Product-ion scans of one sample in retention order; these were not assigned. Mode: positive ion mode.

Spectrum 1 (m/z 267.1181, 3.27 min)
[155.104,6]  [165.082,6]  [173.094,6]  [191.110,7]  [192.116,7]  [229.079,6]  [231.135,12]  [249.149,13]  [265.139,15]  [267.118,100]

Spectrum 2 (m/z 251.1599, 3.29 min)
[123.079,6]  [131.090,4]  [156.091,5]  [167.106,3]  [195.098,5]  [217.070,3]  [224.119,3]  [249.107,4]  [249.145,12]  [251.160,100]

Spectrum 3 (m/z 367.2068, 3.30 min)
[167.066,10]  [243.093,10]  [251.123,32]  [252.127,6]  [293.136,6]  [309.163,27]  [349.197,7]  [365.135,100]  [365.192,15]  [367.206,70]

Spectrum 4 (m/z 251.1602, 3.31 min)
[144.076,4]  [149.097,4]  [163.112,5]  [191.101,7]  [207.099,4]  [217.076,4]  [229.099,4]  [233.144,5]  [249.143,11]  [251.159,100]

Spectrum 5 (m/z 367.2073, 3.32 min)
[120.062,5]  [243.091,5]  [251.124,24]  [252.122,6]  [291.157,7]  [309.163,17]  [349.190,5]  [365.135,100]  [365.194,17]  [367.207,49]

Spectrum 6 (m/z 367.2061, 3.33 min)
[251.122,20]  [252.127,10]  [267.158,5]  [280.160,5]  [309.168,14]  [310.176,6]  [347.182,5]  [365.135,100]  [365.191,16]  [367.206,47]

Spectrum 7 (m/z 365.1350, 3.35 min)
[151.036,4]  [167.066,6]  [243.096,6]  [251.123,9]  [252.122,3]  [309.167,4]  [309.211,3]  [363.172,6]  [363.210,3]  [365.134,100]

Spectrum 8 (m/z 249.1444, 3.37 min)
[124.091,9]  [137.094,9]  [163.086,9]  [175.077,9]  [177.092,9]  [190.104,10]  [191.059,11]  [229.078,13]  [230.052,12]  [249.146,100]

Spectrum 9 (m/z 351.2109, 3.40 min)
[167.029,9]  [187.109,6]  [195.103,8]  [201.106,6]  [203.025,8]  [271.114,12]  [293.131,9]  [349.149,8]  [349.197,26]  [351.213,100]

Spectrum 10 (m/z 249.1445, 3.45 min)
[105.028,8]  [128.062,9]  [163.060,8]  [189.127,13]  [203.127,8]  [214.032,8]  [226.165,9]  [237.094,10]  [247.090,13]  [249.145,100]

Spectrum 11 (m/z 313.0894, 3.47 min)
[105.031,21]  [105.068,15]  [125.093,11]  [149.058,100]  [150.063,9]  [151.037,13]  [175.147,8]  [177.124,9]  [275.197,8]  [295.194,10]

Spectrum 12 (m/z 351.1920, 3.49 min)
[139.037,28]  [154.122,45]  [170.052,24]  [171.061,46]  [181.131,59]  [185.067,18]  [195.098,17]  [225.106,21]  [268.161,31]  [349.191,100]

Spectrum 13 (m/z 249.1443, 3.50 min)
[141.073,4]  [147.084,4]  [151.009,4]  [161.048,4]  [173.088,4]  [204.066,4]  [211.061,7]  [230.111,4]  [247.085,16]  [249.144,100]

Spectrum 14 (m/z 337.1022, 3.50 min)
[95.082,4]  [155.052,4]  [167.083,4]  [191.109,6]  [197.128,7]  [240.141,4]  [244.069,4]  [275.137,4]  [335.180,56]  [337.103,100]

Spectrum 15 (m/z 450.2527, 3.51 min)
[109.102,79]  [201.091,95]  [229.072,73]  [247.080,93]  [249.144,82]  [269.146,56]  [269.174,74]  [337.183,100]  [401.185,69]  [450.251,62]

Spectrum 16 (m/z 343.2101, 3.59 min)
[105.032,33]  [105.071,7]  [106.033,7]  [155.109,6]  [163.073,100]  [164.076,11]  [291.194,7]  [309.206,8]  [325.140,7]  [341.185,7]

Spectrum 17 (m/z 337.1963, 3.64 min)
[129.074,9]  [133.087,10]  [173.130,9]  [203.104,9]  [218.150,9]  [299.194,10]  [319.185,9]  [331.137,10]  [335.181,13]  [337.198,100]

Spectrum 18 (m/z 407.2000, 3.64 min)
[107.088,8]  [241.152,7]  [245.138,12]  [251.125,12]  [296.148,7]  [373.195,8]  [391.253,7]  [405.196,9]  [405.224,10]  [407.203,100]

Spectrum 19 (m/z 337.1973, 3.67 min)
[105.068,5]  [107.047,5]  [121.065,5]  [137.094,7]  [149.094,6]  [183.087,5]  [219.134,5]  [335.134,6]  [335.182,23]  [337.198,100]

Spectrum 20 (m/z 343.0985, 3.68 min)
[105.032,46]  [145.099,7]  [163.074,100]  [164.077,14]  [181.046,15]  [209.151,6]  [307.188,6]  [309.165,7]  [311.218,12]  [341.168,7]

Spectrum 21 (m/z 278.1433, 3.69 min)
[155.105,100]  [185.083,31]  [201.094,53]  [203.095,20]  [210.100,19]  [211.060,20]  [211.168,17]  [229.071,41]  [247.083,45]  [278.139,32]

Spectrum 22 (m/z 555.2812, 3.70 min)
[167.070,19]  [185.084,39]  [229.071,20]  [247.084,46]  [383.172,100]  [384.177,24]  [401.182,87]  [402.185,34]  [553.210,23]  [553.320,38]

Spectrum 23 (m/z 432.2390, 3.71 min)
[139.113,14]  [173.115,19]  [233.082,11]  [240.105,11]  [293.207,12]  [304.125,11]  [414.226,27]  [415.230,17]  [416.251,11]  [432.239,100]

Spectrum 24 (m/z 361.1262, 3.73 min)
[105.032,41]  [147.043,13]  [163.073,100]  [164.075,20]  [167.065,15]  [265.180,11]  [327.216,13]  [329.097,39]  [333.129,20]  [361.123,15]

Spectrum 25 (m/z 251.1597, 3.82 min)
[105.069,9]  [130.999,5]  [179.001,6]  [198.084,5]  [209.064,5]  [221.072,8]  [222.090,5]  [233.149,7]  [249.146,12]  [251.160,100]

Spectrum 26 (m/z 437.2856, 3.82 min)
[191.145,8]  [245.146,7]  [303.121,6]  [314.244,7]  [377.221,7]  [398.210,8]  [417.262,8]  [435.251,18]  [435.266,26]  [437.285,100]

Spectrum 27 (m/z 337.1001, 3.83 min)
[105.031,5]  [154.068,4]  [167.070,4]  [174.078,4]  [193.159,5]  [223.137,4]  [238.068,4]  [280.159,4]  [335.186,31]  [337.103,100]

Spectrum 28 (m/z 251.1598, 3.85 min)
[105.032,3]  [121.064,2]  [145.063,2]  [152.078,2]  [155.104,3]  [231.114,2]  [233.151,8]  [235.128,2]  [249.141,13]  [251.161,100]

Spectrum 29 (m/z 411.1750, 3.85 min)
[160.989,3]  [178.999,3]  [197.012,3]  [217.083,100]  [218.086,13]  [223.080,13]  [232.082,4]  [305.059,3]  [311.121,8]  [312.123,4]

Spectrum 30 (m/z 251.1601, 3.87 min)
[106.033,6]  [120.101,6]  [149.097,6]  [167.011,6]  [167.122,7]  [178.075,7]  [210.080,6]  [217.058,7]  [249.144,13]  [251.159,100]

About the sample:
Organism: Homo sapiens
Acquired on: maXis
Material: skin swab
Project: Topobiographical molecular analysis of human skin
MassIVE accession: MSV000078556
